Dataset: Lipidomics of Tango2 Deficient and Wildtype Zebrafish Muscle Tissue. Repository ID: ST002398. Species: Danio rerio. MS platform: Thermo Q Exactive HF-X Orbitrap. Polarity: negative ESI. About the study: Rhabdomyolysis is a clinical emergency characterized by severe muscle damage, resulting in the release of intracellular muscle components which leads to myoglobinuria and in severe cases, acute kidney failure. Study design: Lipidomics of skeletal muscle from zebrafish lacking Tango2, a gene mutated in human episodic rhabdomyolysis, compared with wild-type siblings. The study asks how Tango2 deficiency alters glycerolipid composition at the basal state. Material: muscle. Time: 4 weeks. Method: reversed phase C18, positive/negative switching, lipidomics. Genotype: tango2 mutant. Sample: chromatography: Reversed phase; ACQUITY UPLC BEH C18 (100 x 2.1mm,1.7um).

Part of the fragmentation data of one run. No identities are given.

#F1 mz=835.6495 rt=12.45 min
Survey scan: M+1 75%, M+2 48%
large, >50% at m/z 283.2648	168.0430	152.9951	78.9580.
medium, 15-50% at m/z 785.6558	284.2686	219.0074.
small, <15% at m/z 587.3929	420.2587	419.2552	403.1177	271.9987.

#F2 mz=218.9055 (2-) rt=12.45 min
large, >50% at m/z 198.9999	178.9933	174.9898	160.8417.
medium, 15-50% at m/z 201.8348	198.9818	190.9923	175.0372	170.9872	158.8929	132.9898.
small, <15% at m/z 202.8854	199.0167	157.8852	154.9919	142.8969	135.0235	128.8703.

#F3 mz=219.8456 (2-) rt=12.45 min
large, >50% at m/z 219.8456.
small, <15% at m/z 202.8876	201.8806	201.8347	184.8762	166.8661	160.8416	159.8938	158.8855	143.8982	129.8664.

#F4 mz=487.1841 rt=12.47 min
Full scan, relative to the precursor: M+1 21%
large, >50% at m/z 487.1836	259.1069	73.0398.
medium, 15-50% at m/z 215.9671.
small, <15% at m/z 215.9940	173.0585	85.0397.

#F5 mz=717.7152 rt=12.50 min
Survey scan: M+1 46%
large, >50% at m/z 717.7155.
small, <15% at m/z 701.9734	422.2128	360.0263	309.1255	297.2526	231.1387	70.9056	61.0457	60.9421	60.9388.

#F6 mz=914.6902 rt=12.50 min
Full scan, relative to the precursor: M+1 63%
large, >50% at m/z 281.2490.
medium, 15-50% at m/z 365.3435.
small, <15% at m/z 865.4038	701.3063	597.4249	453.1620	336.2971	177.1716	112.9851	100.9034	88.9924	78.9580.

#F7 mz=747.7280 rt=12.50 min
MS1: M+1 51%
large, >50% at m/z 747.7281.
medium, 15-50% at m/z 729.7184	301.7043	283.2657	152.9954	78.9581.
small, <15% at m/z 404.8881	222.9991	61.9876	60.9431	60.9397	60.9350.

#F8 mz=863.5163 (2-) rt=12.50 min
large, >50% at m/z 435.0186.
medium, 15-50% at m/z 701.6725	650.0443	580.0469	413.2057	301.6546.

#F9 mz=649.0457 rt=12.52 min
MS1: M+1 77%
large, >50% at m/z 649.0466.
medium, 15-50% at m/z 435.0227.
small, <15% at m/z 629.0410	580.0517	443.4807	387.0237	367.0195	347.0118	324.9893	302.8633	213.0147	173.1937	60.9416	60.9382.

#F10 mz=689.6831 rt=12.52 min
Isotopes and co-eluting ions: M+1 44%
large, >50% at m/z 689.6823.
medium, 15-50% at m/z 60.9371.
small, <15% at m/z 363.0966	348.2226	213.9656	122.0281.

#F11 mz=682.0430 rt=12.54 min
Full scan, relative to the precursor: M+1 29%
large, >50% at m/z 682.0441	453.0337.
medium, 15-50% at m/z 218.1250	213.0145	143.0110.
small, <15% at m/z 650.0546	452.0375	229.0104	92.9949.

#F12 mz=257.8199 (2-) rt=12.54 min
large, >50% at m/z 221.8425.
medium, 15-50% at m/z 219.8455.

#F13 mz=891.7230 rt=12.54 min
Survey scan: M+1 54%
large, >50% at m/z 168.0436	78.9581.
medium, 15-50% at m/z 831.7004	702.0206.
small, <15% at m/z 661.1393	472.3625	384.3839	371.6801	69.9668.

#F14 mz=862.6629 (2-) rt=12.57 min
large, >50% at m/z 702.2251	650.0593	580.0466	435.0208	367.0135.

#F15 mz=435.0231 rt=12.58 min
large, >50% at m/z 435.0237.
small, <15% at m/z 415.0217	394.9998	374.9904	365.6622	347.0103	327.0059	233.0069	192.9274	170.9571	60.9395.

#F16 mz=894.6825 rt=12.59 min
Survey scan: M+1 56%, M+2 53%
large, >50% at m/z 701.4659	438.3958	119.0343	101.0236	89.0235	71.0128.
medium, 15-50% at m/z 444.4428	383.7437	148.8463.

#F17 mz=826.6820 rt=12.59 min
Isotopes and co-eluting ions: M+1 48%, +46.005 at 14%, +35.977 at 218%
large, >50% at m/z 89.0235	78.9580	59.0128.
medium, 15-50% at m/z 701.5896	646.6082	168.0429	113.0234	101.0237	71.0127	60.9409.
small, <15% at m/z 486.4041	71.0490.

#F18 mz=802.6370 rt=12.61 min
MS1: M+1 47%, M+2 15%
large, >50% at m/z 255.2333.
medium, 15-50% at m/z 339.3270.
small, <15% at m/z 702.2815	311.2976	301.7067	227.2027	168.0425	78.9581	60.9398.

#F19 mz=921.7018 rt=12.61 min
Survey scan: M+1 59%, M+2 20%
large, >50% at m/z 702.3253	651.8247	301.7093.
medium, 15-50% at m/z 520.3893	65.9673.

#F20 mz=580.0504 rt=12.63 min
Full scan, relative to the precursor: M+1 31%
large, >50% at m/z 580.0502.
small, <15% at m/z 560.0425	559.0376	511.0468	491.0444	471.0309	367.0358	215.2194	215.1905	215.1549	215.1263	102.0685	97.9037	60.9408	60.9379	60.8911.

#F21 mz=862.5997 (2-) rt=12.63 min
large, >50% at m/z 702.7283	301.6534	213.0149	60.9399.
medium, 15-50% at m/z 797.4039	542.8876	399.5183	313.7001	291.0902	241.6708	190.0924	167.2711	109.0625.

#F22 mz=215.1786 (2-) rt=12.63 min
large, >50% at m/z 125.8725.
medium, 15-50% at m/z 194.9880	182.8597	166.9927	157.8627.
small, <15% at m/z 195.0071	170.8704	167.0081	159.0423	153.1282	128.9951	126.8803	116.9945	60.9409.

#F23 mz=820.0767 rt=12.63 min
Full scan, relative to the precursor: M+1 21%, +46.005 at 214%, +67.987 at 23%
large, >50% at m/z 820.0766.
medium, 15-50% at m/z 60.9366.
small, <15% at m/z 130.1284	114.9357	90.9837	88.9680.

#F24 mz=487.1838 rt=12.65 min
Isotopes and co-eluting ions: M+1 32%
large, >50% at m/z 487.1844	259.1069	73.0398.
medium, 15-50% at m/z 215.9657.
small, <15% at m/z 406.9906	215.9927	173.0574	85.0398.

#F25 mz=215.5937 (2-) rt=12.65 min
large, >50% at m/z 125.8725.
medium, 15-50% at m/z 194.9875	157.8626.
small, <15% at m/z 195.0068	182.8600	170.8707	166.9923	126.8805.

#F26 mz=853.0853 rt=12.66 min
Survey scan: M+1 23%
large, >50% at m/z 853.0829	89.0233	78.9581	60.9390.
medium, 15-50% at m/z 255.2322	215.0592	213.0123	168.0423	71.0129	65.9899.

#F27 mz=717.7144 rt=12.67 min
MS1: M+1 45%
large, >50% at m/z 717.7147.
small, <15% at m/z 702.8992	556.9844	301.7106	206.1258	158.8802	122.0946	113.9582	69.9368	60.9415.

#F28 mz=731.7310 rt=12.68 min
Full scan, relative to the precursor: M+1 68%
large, >50% at m/z 731.7308.
small, <15% at m/z 457.0767	300.7953	269.1588	178.1324	152.8211	138.0450	60.9396	60.9361	58.9522.

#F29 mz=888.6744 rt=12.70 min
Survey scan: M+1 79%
large, >50% at m/z 281.2493.
medium, 15-50% at m/z 701.3701	339.3267.
small, <15% at m/z 469.3038	417.2725	154.1830.

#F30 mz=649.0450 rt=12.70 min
large, >50% at m/z 649.0463.
medium, 15-50% at m/z 435.0220.
small, <15% at m/z 629.0434	592.2523	580.0463	538.5012	521.0244	435.0833	391.3778	387.0284	367.0179	347.0136	319.0002	247.2832	221.7969	213.0133	60.9394.

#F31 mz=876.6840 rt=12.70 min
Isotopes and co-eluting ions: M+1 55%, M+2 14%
large, >50% at m/z 61.9874.
small, <15% at m/z 701.9055	455.2596	452.2894	168.0435	78.9583	60.9360.

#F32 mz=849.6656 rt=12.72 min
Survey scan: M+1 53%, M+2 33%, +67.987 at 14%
large, >50% at m/z 168.0430	78.9581.
medium, 15-50% at m/z 799.6747	701.9267	60.9397.
small, <15% at m/z 841.2890	797.2824	673.9979	628.3174	154.0191	60.9364.

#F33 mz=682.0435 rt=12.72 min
large, >50% at m/z 682.0444	453.0341.
medium, 15-50% at m/z 213.0142	143.0108.
small, <15% at m/z 650.0531	453.1061	239.0110	229.0102	60.9419.

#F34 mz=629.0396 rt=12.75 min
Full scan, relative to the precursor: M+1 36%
large, >50% at m/z 629.0400.
medium, 15-50% at m/z 215.0328.
small, <15% at m/z 609.0351	531.2325	519.2938	481.0105	416.0305	236.2318	215.0576	60.9426.

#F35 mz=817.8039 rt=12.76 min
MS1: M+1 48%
large, >50% at m/z 799.7940	759.7565	60.9394.
medium, 15-50% at m/z 722.1165	302.9133	249.1995	192.1017	139.1591	106.1106	73.0286	60.9424.

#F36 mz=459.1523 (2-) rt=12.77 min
large, >50% at m/z 245.0912.
medium, 15-50% at m/z 459.1522.
small, <15% at m/z 218.6897.

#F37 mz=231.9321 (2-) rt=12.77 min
large, >50% at m/z 187.9418	175.9416	115.9199	99.9249.
medium, 15-50% at m/z 186.9342	144.9226	143.9516	142.9438	129.9357	127.8697	116.9278	100.9327	84.9377.
small, <15% at m/z 218.6612	159.8599	157.9312	147.9466	113.9406.

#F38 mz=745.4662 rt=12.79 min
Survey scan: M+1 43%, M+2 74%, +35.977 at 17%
large, >50% at m/z 142.8754	125.8728.
medium, 15-50% at m/z 745.4606	141.8676.
small, <15% at m/z 361.9095	281.2485	255.2339	218.9929	218.9686	175.9212	159.8784	157.8622	149.9050	103.9195	103.8675	61.9875.

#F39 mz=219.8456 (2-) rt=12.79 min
large, >50% at m/z 219.8455.
small, <15% at m/z 215.3521	202.8866	201.8794	201.8346	187.8888	184.8762	166.8658	160.8416	159.8945	158.8853	143.8982	129.8668.

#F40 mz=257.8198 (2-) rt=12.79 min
large, >50% at m/z 221.8425.
medium, 15-50% at m/z 219.8455.

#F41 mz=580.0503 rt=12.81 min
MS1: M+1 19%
large, >50% at m/z 580.0504.
small, <15% at m/z 560.0437	559.0380	491.0460	471.0287	367.0359	347.0265	215.2193	215.1935	215.1569	215.1272	60.8933.

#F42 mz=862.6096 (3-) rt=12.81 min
large, >50% at m/z 702.2791	435.0201.

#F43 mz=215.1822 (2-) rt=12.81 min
large, >50% at m/z 125.8726.
medium, 15-50% at m/z 194.9876	182.8594	157.8625.
small, <15% at m/z 219.0974	197.1194	195.0068	170.8703	166.9921	159.0423	153.1280	128.9952	126.8805	116.9948.

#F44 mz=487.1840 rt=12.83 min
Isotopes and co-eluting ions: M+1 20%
large, >50% at m/z 487.1831	259.1068	73.0398.
small, <15% at m/z 173.0573	85.0396	60.9392.

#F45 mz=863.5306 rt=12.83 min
large, >50% at m/z 219.0946	213.0148.
medium, 15-50% at m/z 732.0987	648.8062	588.3552	378.9456	60.0592.

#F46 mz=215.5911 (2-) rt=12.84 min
large, >50% at m/z 125.8725.
medium, 15-50% at m/z 157.8627.
small, <15% at m/z 194.9875	182.8595	166.9919	128.9948	126.8800.

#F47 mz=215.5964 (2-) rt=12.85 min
large, >50% at m/z 125.8725.
medium, 15-50% at m/z 194.9877	157.8627.
small, <15% at m/z 182.8584	170.8710	166.9922	159.0432	128.9952	126.8801.

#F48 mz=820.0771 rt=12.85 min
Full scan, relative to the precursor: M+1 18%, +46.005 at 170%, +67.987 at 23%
large, >50% at m/z 820.0768.
medium, 15-50% at m/z 701.5842	301.7054	60.9398.
small, <15% at m/z 607.8995	573.1528	562.1282	409.2344	153.0525	122.1203	75.1081	74.9978	63.9792.

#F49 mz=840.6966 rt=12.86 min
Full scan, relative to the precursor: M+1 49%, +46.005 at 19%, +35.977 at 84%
large, >50% at m/z 89.0235	59.0128.
medium, 15-50% at m/z 701.9821	301.7092	119.0340	113.0237	101.0235	71.0129	60.9421.
small, <15% at m/z 228.9992	201.1057	173.0143	152.9955	78.9580	60.9390.

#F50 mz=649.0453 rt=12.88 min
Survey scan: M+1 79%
large, >50% at m/z 649.0461.
medium, 15-50% at m/z 435.0236.
small, <15% at m/z 629.0381	580.0434	481.0115	436.0292	392.3901	390.3749	387.0244	367.0216	347.0132	327.0022	213.0142	173.0227	60.9404.

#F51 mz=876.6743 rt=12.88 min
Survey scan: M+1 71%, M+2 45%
large, >50% at m/z 255.2331.
medium, 15-50% at m/z 701.6815	652.1943	422.0120	353.3434	228.2719	78.9584	61.9874	60.9425	60.9394.
small, <15% at m/z 297.2650	284.9221.

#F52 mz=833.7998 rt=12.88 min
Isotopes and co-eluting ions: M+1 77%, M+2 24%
large, >50% at m/z 283.2661.
medium, 15-50% at m/z 815.7892	701.7855	419.2596	152.9953	78.9577	60.9420	60.9388.
small, <15% at m/z 684.7758	619.8276	287.3311	160.8419	97.9399.

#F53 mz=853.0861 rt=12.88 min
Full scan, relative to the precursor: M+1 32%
large, >50% at m/z 853.0850.
medium, 15-50% at m/z 701.9210	213.0147	78.9584	60.9426	60.9390.
small, <15% at m/z 740.6166	542.5646	127.8910	97.9580.

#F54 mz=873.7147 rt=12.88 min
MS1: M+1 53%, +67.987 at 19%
large, >50% at m/z 813.6840	168.0428	78.9580	61.9873.
medium, 15-50% at m/z 701.9390	89.0233	60.9386	60.9356.
small, <15% at m/z 523.3364	515.9779	512.2130	143.1688	101.0239	71.0128.

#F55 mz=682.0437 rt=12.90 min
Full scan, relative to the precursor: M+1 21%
large, >50% at m/z 682.0420	453.0344.
medium, 15-50% at m/z 215.9892	215.9617	213.0143	143.0107.
small, <15% at m/z 650.0538	229.0105	92.9950.

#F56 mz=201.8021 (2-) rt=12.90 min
large, >50% at m/z 201.8020	164.8357.
medium, 15-50% at m/z 166.8328	159.8934.

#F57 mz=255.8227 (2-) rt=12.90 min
large, >50% at m/z 219.8455.

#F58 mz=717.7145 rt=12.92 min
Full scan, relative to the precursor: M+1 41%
large, >50% at m/z 717.7171.
medium, 15-50% at m/z 60.9416.
small, <15% at m/z 607.0759	576.0472	384.7748	379.1868	376.2816	337.6791	206.9623.

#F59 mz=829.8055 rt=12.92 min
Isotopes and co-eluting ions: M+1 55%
large, >50% at m/z 829.8094	89.0234	59.0130.
medium, 15-50% at m/z 703.2098	222.8527	156.9561	129.0081	113.0236	101.0237	71.0131	60.9415.

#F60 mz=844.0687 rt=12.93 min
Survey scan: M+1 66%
large, >50% at m/z 844.0700	703.2230	281.2502	78.9581	60.9374.
medium, 15-50% at m/z 403.2501	368.3846	350.2152	227.2351	137.0931.

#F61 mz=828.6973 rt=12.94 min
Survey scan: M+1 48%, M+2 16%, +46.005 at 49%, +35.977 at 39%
large, >50% at m/z 215.7668	89.0234	59.0129.
medium, 15-50% at m/z 119.0342	113.0238	101.0236	71.0128.
small, <15% at m/z 640.6606	568.8439	526.0667	337.3866	337.3462	315.0936	281.2498	231.2323	109.9062	104.0132.

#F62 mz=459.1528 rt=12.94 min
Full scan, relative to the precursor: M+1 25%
large, >50% at m/z 245.0910.
medium, 15-50% at m/z 459.1527.

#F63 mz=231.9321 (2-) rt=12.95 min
large, >50% at m/z 187.9416	186.9339	175.9415	115.9198	99.9249.
medium, 15-50% at m/z 144.9229	143.9514	142.9436	129.9357	127.8695	116.9278	100.9328	84.9376.
small, <15% at m/z 159.8594	157.9305	147.9463	113.9405	85.9454.

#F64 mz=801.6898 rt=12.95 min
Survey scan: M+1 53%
large, >50% at m/z 168.0429	78.9581.
medium, 15-50% at m/z 218.9340.
small, <15% at m/z 518.9654	62.9805.

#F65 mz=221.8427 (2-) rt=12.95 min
large, >50% at m/z 221.8425.
medium, 15-50% at m/z 162.8387.
small, <15% at m/z 218.9325	218.9065	204.8832	203.8318	186.8737	176.8365	161.8934	160.8854	154.9920	121.0285	118.8988.

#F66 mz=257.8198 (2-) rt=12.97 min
large, >50% at m/z 221.8426.
medium, 15-50% at m/z 219.8456.

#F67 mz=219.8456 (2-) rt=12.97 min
large, >50% at m/z 219.8456.
small, <15% at m/z 202.8858	201.8790	201.8345	184.8758	160.8417	159.8938	143.8985	129.8671.

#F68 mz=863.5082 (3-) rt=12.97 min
large, >50% at m/z 435.0208.

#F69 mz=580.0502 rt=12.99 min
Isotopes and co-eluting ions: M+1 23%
large, >50% at m/z 580.0507.
small, <15% at m/z 560.0444	559.0366	511.0494	491.0486	471.0215	367.0361	218.7802	215.2251	215.1994	215.1654	215.1340	168.9234	164.1634	120.8607	84.9362	60.9404	60.8955.

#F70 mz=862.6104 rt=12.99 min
large, >50% at m/z 219.1157	213.0149.
medium, 15-50% at m/z 757.7910	505.6934	477.9932	435.0266	422.0644	177.0005	168.0852	108.9019.

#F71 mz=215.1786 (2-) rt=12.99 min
large, >50% at m/z 125.8725.
medium, 15-50% at m/z 194.9874	182.8597	157.8625.
small, <15% at m/z 219.1036	197.1182	195.0070	166.9925	159.0428	153.1277	128.9953	126.8806.

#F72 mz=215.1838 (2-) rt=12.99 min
large, >50% at m/z 125.8725.
medium, 15-50% at m/z 194.9877	182.8593	166.9920	157.8625.
small, <15% at m/z 197.1190	195.0061	170.8702	164.9958	159.0421	153.1279	128.9953	126.8805	122.8934	116.9948	60.9411.

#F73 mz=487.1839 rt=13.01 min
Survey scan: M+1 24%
large, >50% at m/z 487.1838	259.1069	73.0397.
small, <15% at m/z 173.0577	85.0397	60.9421	60.9391.

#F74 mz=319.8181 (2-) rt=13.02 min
large, >50% at m/z 160.8417.
medium, 15-50% at m/z 301.8051	243.8096	225.7987	217.1164	153.8679	134.8941	99.9250.
small, <15% at m/z 283.7943	278.9858	217.0909	162.8388	60.6653.
